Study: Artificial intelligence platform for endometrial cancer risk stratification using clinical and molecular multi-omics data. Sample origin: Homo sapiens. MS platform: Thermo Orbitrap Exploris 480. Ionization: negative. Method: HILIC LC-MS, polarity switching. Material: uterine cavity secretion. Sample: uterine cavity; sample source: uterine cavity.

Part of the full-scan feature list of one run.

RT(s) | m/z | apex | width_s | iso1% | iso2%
90 | 493.313 | 8.4e5 | 20 | - | -
90 | 451.343 | 8.0e5 | 15 | - | -
90 | 254.623 | 7.8e5 | 18 | - | -
90 | 389.270 | 7.6e5 | 25 | - | -
90 | 151.040 | 7.5e5 | 18 | - | -
90 | 199.134 | 6.9e5 | 11 | - | -
90 | 326.188 | 6.8e5 | 87 | - | -
90 | 286.223 | 6.7e5 | 9 | - | -
90 | 215.165 | 5.9e5 | 13 | - | -
90 | 392.289 | 5.5e5 | 9 | - | -
90 | 548.440 | 5.0e5 | 18 | - | -
90 | 162.020 | 5.0e5 | 14 | - | -
90 | 476.383 | 4.7e5 | 9 | - | -
90 | 142.087 | 3.7e6 | 23 | - | -
90 | 132.082 | 3.5e6 | 18 | - | -
90 | 280.236 | 3.0e6 | 18 | - | -
90 | 327.233 | 1.3e6 | 18 | - | -
90 | 221.155 | 1.1e6 | 24 | - | -
90 | 253.217 | 1.0e6 | 17 | - | -
90 | 295.228 | 8.2e5 | 13 | - | -
90 | 269.212 | 7.4e5 | 12 | - | -
90 | 307.228 | 6.9e5 | 16 | - | -
90 | 287.231 | 6.8e5 | 5 | - | -
90 | 137.024 | 6.6e5 | 11 | - | -
90 | 230.067 | 5.7e5 | 20 | - | -
90 | 175.025 | 5.4e5 | 48 | - | -
90 | 76.970 | 4.6e5 | 16 | - | -
90 | 425.327 | 4.4e5 | 20 | - | -
90 | 150.031 | 4.3e5 | 4 | - | -
91 | 327.181 | 3.3e6 | 26 | - | -
91 | 912.596 | 2.8e6 | 13 | 56 | 20
91 | 309.171 | 2.6e6 | 28 | - | -
91 | 115.921 | 2.4e6 | 73 | - | -
91 | 124.972 | 1.9e6 | 71 | - | -
91 | 179.035 | 1.7e6 | 17 | - | -
91 | 296.236 | 1.4e6 | 7 | - | -
91 | 157.087 | 1.3e6 | 21 | - | -
91 | 333.207 | 1.2e6 | 7 | - | -
91 | 309.184 | 1.2e6 | 22 | - | -
91 | 893.612 | 9.9e5 | 9 | 50 | -
91 | 280.622 | 9.7e5 | 20 | - | -
91 | 523.436 | 8.2e5 | 21 | - | -
91 | 305.249 | 7.2e5 | 21 | - | -
91 | 233.060 | 6.4e5 | 8 | - | -
91 | 776.559 | 6.4e5 | 14 | - | -
91 | 120.020 | 6.3e5 | 63 | - | -
91 | 138.031 | 6.3e5 | 30 | - | -
91 | 135.971 | 5.4e5 | 48 | - | -
91 | 91.055 | 5.2e5 | 36 | - | -
91 | 543.405 | 4.5e5 | 15 | - | -
91 | 157.051 | 4.0e5 | 15 | - | -
92 | 180.034 | 5.0e6 | 19 | - | -
92 | 539.432 | 4.4e6 | 16 | 34 | -
92 | 910.580 | 3.8e6 | 11 | 45 | -
92 | 519.406 | 3.5e6 | 37 | - | -
92 | 792.554 | 3.4e6 | 15 | 56 | -
92 | 794.570 | 3.3e6 | 12 | 45 | -
92 | 421.333 | 2.1e6 | 20 | - | -
92 | 227.202 | 1.8e6 | 14 | - | -
92 | 399.269 | 1.8e6 | 22 | - | -
92 | 236.105 | 1.4e6 | 27 | - | -
92 | 315.197 | 1.2e6 | 8 | - | -
92 | 146.025 | 1.2e6 | 25 | - | -
92 | 128.035 | 9.4e5 | 56 | - | -
92 | 284.114 | 8.9e5 | 9 | - | -
92 | 806.569 | 7.8e5 | 13 | - | -
92 | 615.461 | 7.8e5 | 38 | - | -
92 | 101.934 | 6.4e5 | 28 | - | -
92 | 74.025 | 5.5e5 | 48 | - | -
92 | 201.150 | 5.0e5 | 6 | - | -
92 | 127.040 | 4.6e5 | 12 | - | -
92 | 335.223 | 4.2e5 | 4 | - | -
92 | 165.042 | 4.0e5 | 4 | - | -
92 | 868.609 | 5.2e6 | 11 | 59 | 17
92 | 492.310 | 2.7e6 | 22 | - | -
92 | 176.072 | 1.9e6 | 16 | - | -
92 | 201.113 | 1.8e6 | 26 | - | -
92 | 351.218 | 1.8e6 | 9 | - | -
92 | 173.036 | 1.6e6 | 26 | - | -
92 | 515.374 | 1.2e6 | 18 | - | -
92 | 145.087 | 9.8e5 | 16 | - | -
92 | 745.480 | 9.0e5 | 11 | - | -
92 | 445.297 | 8.7e5 | 14 | - | -
92 | 112.015 | 7.9e5 | 56 | - | -
92 | 158.939 | 6.2e5 | 44 | - | -
92 | 808.585 | 6.0e5 | 9 | - | -
92 | 220.147 | 5.6e5 | 15 | - | -
92 | 133.085 | 4.4e5 | 5 | - | -
93 | 102.020 | 1.4e6 | 49 | - | -
93 | 88.004 | 9.0e5 | 63 | - | -
93 | 269.139 | 5.9e5 | 10 | - | -
93 | 83.050 | 5.8e5 | 16 | - | -
93 | 81.953 | 5.1e5 | 30 | - | -
93 | 124.980 | 4.5e5 | 21 | - | -
93 | 102.064 | 4.1e5 | 3 | - | -
93 | 534.389 | 4.1e5 | 16 | - | -
93 | 285.207 | 3.9e5 | 7 | - | -
94 | 281.081 | 1.8e6 | 13 | - | -
94 | 159.103 | 1.4e6 | 13 | - | -
94 | 173.082 | 6.3e5 | 18 | - | -
94 | 294.047 | 5.0e5 | 20 | - | -
94 | 342.265 | 4.7e5 | 17 | - | -
94 | 281.052 | 4.4e5 | 14 | - | -
94 | 166.051 | 4.0e5 | 13 | - | -
94 | 188.072 | 1.4e6 | 11 | - | -
94 | 804.555 | 1.2e6 | 10 | 54 | -
94 | 245.140 | 6.0e5 | 15 | - | -
94 | 93.046 | 5.7e5 | 27 | - | -
94 | 126.003 | 5.5e5 | 8 | - | -
94 | 263.107 | 4.8e5 | 7 | - | -
94 | 479.338 | 4.4e5 | 7 | - | -
94 | 173.118 | 4.4e5 | 20 | - | -
94 | 719.466 | 4.3e5 | 7 | - | -
94 | 464.331 | 4.0e5 | 5 | - | -
94 | 167.010 | 3.9e5 | 42 | - | -
95 | 908.565 | 4.9e6 | 11 | 55 | -
95 | 517.390 | 3.7e6 | 34 | - | -
95 | 535.402 | 2.4e6 | 22 | 36 | -
95 | 557.288 | 1.0e6 | 11 | - | -
95 | 926.592 | 6.4e5 | 13 | - | -
95 | 563.432 | 4.7e5 | 12 | - | -
96 | 254.070 | 2.4e6 | 18 | - | -
96 | 752.559 | 7.1e5 | 18 | - | -
96 | 435.312 | 7.0e5 | 23 | - | -
96 | 840.535 | 4.1e5 | 9 | - | -
96 | 441.359 | 4.0e5 | 3 | - | -
96 | 131.035 | 6.6e5 | 49 | - | -
96 | 116.035 | 5.5e5 | 47 | - | -
96 | 312.255 | 4.3e5 | 5 | - | -
97 | 781.558 | 9.0e5 | 10 | - | -
97 | 190.051 | 9.0e5 | 18 | - | -
97 | 826.599 | 8.6e5 | 15 | 70 | -
97 | 126.020 | 7.1e5 | 35 | - | -
97 | 567.463 | 6.7e5 | 24 | - | -
97 | 720.499 | 6.1e5 | 8 | - | -
97 | 312.172 | 6.0e5 | 72 | - | -
97 | 139.051 | 5.7e5 | 36 | - | -
97 | 353.234 | 4.9e5 | 9 | - | -
97 | 172.052 | 4.7e5 | 53 | - | -
97 | 110.025 | 4.6e5 | 9 | - | -
97 | 897.604 | 4.4e5 | 12 | - | -
97 | 257.239 | 3.7e5 | 5 | - | -
97 | 94.030 | 3.6e5 | 4 | - | -
97 | 440.347 | 3.6e5 | 9 | - | -
98 | 464.278 | 4.9e6 | 29 | - | -
98 | 594.482 | 4.4e6 | 25 | - | -
98 | 788.523 | 2.2e6 | 12 | 55 | -
98 | 293.176 | 1.9e6 | 26 | - | -
98 | 490.294 | 1.7e6 | 24 | 27 | -
98 | 227.067 | 1.5e6 | 13 | - | -
98 | 463.327 | 1.4e6 | 8 | - | -
98 | 518.393 | 1.4e6 | 33 | - | -
98 | 170.036 | 8.6e5 | 40 | - | -
98 | 337.238 | 6.4e5 | 50 | - | -
98 | 313.119 | 4.8e5 | 15 | - | -
98 | 331.078 | 4.0e5 | 5 | - | -
98 | 230.025 | 4.0e5 | 5 | - | -
98 | 342.229 | 3.9e5 | 11 | - | -
98 | 403.358 | 3.8e5 | 8 | - | -
98 | 177.034 | 2.7e6 | 12 | - | -
98 | 365.269 | 1.9e6 | 10 | 26 | -
98 | 296.062 | 1.1e6 | 23 | - | -
98 | 417.301 | 1.1e6 | 26 | - | -
98 | 169.098 | 1.0e6 | 20 | - | -
98 | 183.103 | 6.8e5 | 34 | - | -
98 | 695.466 | 5.6e5 | 9 | - | -
98 | 393.301 | 5.5e5 | 5 | - | -
98 | 92.025 | 4.9e5 | 41 | - | -
98 | 123.975 | 4.2e5 | 35 | - | -
98 | 106.981 | 4.0e5 | 42 | - | -
99 | 84.009 | 1.0e6 | 34 | - | -
99 | 786.508 | 7.4e5 | 23 | - | -
99 | 559.304 | 5.2e5 | 11 | - | -
99 | 248.080 | 4.0e5 | 12 | - | -
99 | 561.415 | 3.9e5 | 3 | - | -
100 | 721.479 | 1.3e6 | 15 | - | -
100 | 892.567 | 1.2e6 | 9 | 57 | -
100 | 284.046 | 6.3e5 | 16 | - | -
100 | 222.016 | 4.5e5 | 40 | - | -
100 | 245.060 | 8.0e5 | 40 | - | -
100 | 483.370 | 3.7e5 | 6 | - | -
100 | 219.176 | 3.6e5 | 19 | - | -
101 | 325.108 | 1.5e6 | 12 | - | -
101 | 268.083 | 9.6e5 | 13 | - | -
101 | 816.531 | 8.1e5 | 11 | 55 | 41
101 | 392.289 | 5.3e5 | 40 | - | -
102 | 764.523 | 3.4e6 | 13 | - | -
102 | 868.566 | 3.3e6 | 12 | 55 | -
102 | 555.273 | 2.5e6 | 11 | 36 | -
102 | 298.097 | 1.6e6 | 11 | - | -
102 | 780.554 | 1.3e6 | 13 | - | -
102 | 538.420 | 1.0e6 | 27 | - | -
102 | 389.091 | 8.5e5 | 13 | - | -
102 | 89.013 | 8.1e5 | 35 | - | -
102 | 722.483 | 7.5e5 | 9 | - | -
102 | 93.398 | 6.8e5 | 13 | - | -
102 | 478.294 | 5.7e5 | 28 | - | -
102 | 796.583 | 4.8e5 | 13 | - | -
102 | 750.509 | 4.7e5 | 10 | - | -
102 | 140.035 | 4.0e5 | 44 | - | -
